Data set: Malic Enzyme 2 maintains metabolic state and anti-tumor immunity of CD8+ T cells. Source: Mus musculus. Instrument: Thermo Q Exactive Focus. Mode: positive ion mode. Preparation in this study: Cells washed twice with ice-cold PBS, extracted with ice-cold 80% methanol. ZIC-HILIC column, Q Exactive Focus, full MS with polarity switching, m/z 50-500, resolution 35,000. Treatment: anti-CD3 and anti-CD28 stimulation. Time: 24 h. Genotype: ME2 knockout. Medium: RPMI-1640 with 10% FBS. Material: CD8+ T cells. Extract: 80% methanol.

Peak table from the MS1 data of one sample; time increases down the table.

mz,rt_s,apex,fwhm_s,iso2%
268.998,650,9.4e5,19,-
247.004,650,6.7e5,18,16
116.986,650,6.7e5,67,-
338.968,650,6.0e5,11,-
184.045,650,4.8e5,68,-
420.971,650,4.3e5,10,-
426.988,650,2.7e5,15,-
90.977,650,2.2e5,53,-
322.990,650,1.9e5,13,-
202.969,650,1.9e5,47,-
330.969,650,1.9e5,15,-
87.092,650,1.9e5,13,-
284.972,650,1.8e5,20,-
82.537,650,1.8e5,11,-
120.966,650,1.6e5,20,-
248.966,650,1.5e5,16,-
256.965,650,1.4e5,14,-
206.027,650,1.4e5,16,-
351.001,650,1.1e5,20,-
323.040,650,1.1e5,13,-
341.001,650,1.0e5,7,-
158.165,651,2.1e6,25,-
146.165,651,9.5e5,56,-
188.176,651,7.5e5,32,-
124.024,651,7.4e5,71,-
141.005,651,7.1e5,65,-
143.036,651,3.0e5,68,-
360.959,651,2.3e5,14,-
300.024,651,2.1e5,14,-
502.974,651,1.9e5,9,-
194.022,651,1.9e5,31,-
404.993,651,1.6e5,12,-
134.996,651,1.3e5,46,-
72.081,652,1.5e6,23,-
89.107,652,6.9e5,34,-
144.032,652,3.1e5,72,-
183.061,652,2.7e5,26,-
274.975,652,2.5e5,13,-
185.021,652,2.4e5,66,-
202.056,652,2.1e5,69,-
90.526,652,1.8e5,48,-
296.957,652,1.6e5,19,-
184.003,652,1.4e5,40,-
140.005,652,1.3e5,7,-
154.977,652,1.3e5,11,-
141.139,652,1.1e5,25,-
120.102,653,7.1e5,5,-
133.032,653,3.2e5,15,-
183.011,653,1.8e5,17,-
255.980,653,1.2e5,12,-
99.531,653,1.1e5,23,-
128.018,654,5.5e5,10,-
198.025,654,1.1e5,8,-
74.096,655,2.3e6,7,-
316.982,655,6.5e5,6,-
310.965,655,2.4e5,6,-
108.011,655,2.2e5,7,-
332.956,655,2.0e5,6,-
240.109,655,1.7e5,10,-
262.091,655,1.4e5,8,-
104.053,655,1.4e5,15,-
350.958,655,1.2e5,6,-
150.000,655,1.2e5,6,-
128.026,655,1.1e5,14,-
169.986,656,2.4e6,6,-
148.004,656,2.0e6,8,-
158.165,656,1.7e6,20,-
193.118,656,6.3e5,5,-
144.102,656,4.9e5,5,-
127.025,656,4.0e5,8,-
204.996,656,3.9e5,12,-
185.960,656,3.5e5,9,-
251.036,656,2.4e5,5,-
463.979,656,1.9e5,5,-
356.975,656,1.8e5,5,-
441.997,656,1.6e5,5,-
295.000,656,1.6e5,6,-
143.048,656,1.4e5,8,-
420.015,656,1.4e5,5,-
491.029,656,1.3e5,7,-
457.962,656,1.3e5,4,-
127.021,656,1.2e5,7,-
172.152,656,1.2e5,137,-
71.060,656,1.1e5,6,-
342.239,656,1.1e5,5,-
150.058,657,1.3e6,13,-
217.104,657,1.6e5,45,-
422.947,657,1.2e5,5,-
126.025,657,1.2e5,5,-
416.930,657,1.2e5,10,-
128.953,658,1.3e6,6,-
257.147,658,1.2e6,6,-
235.165,658,4.2e5,6,-
247.176,658,3.7e5,6,-
246.133,658,3.0e5,7,-
166.084,658,1.2e5,9,-
156.042,658,1.6e6,6,9
130.097,658,7.8e5,6,-
86.096,658,5.1e5,17,-
112.087,658,3.1e5,6,-
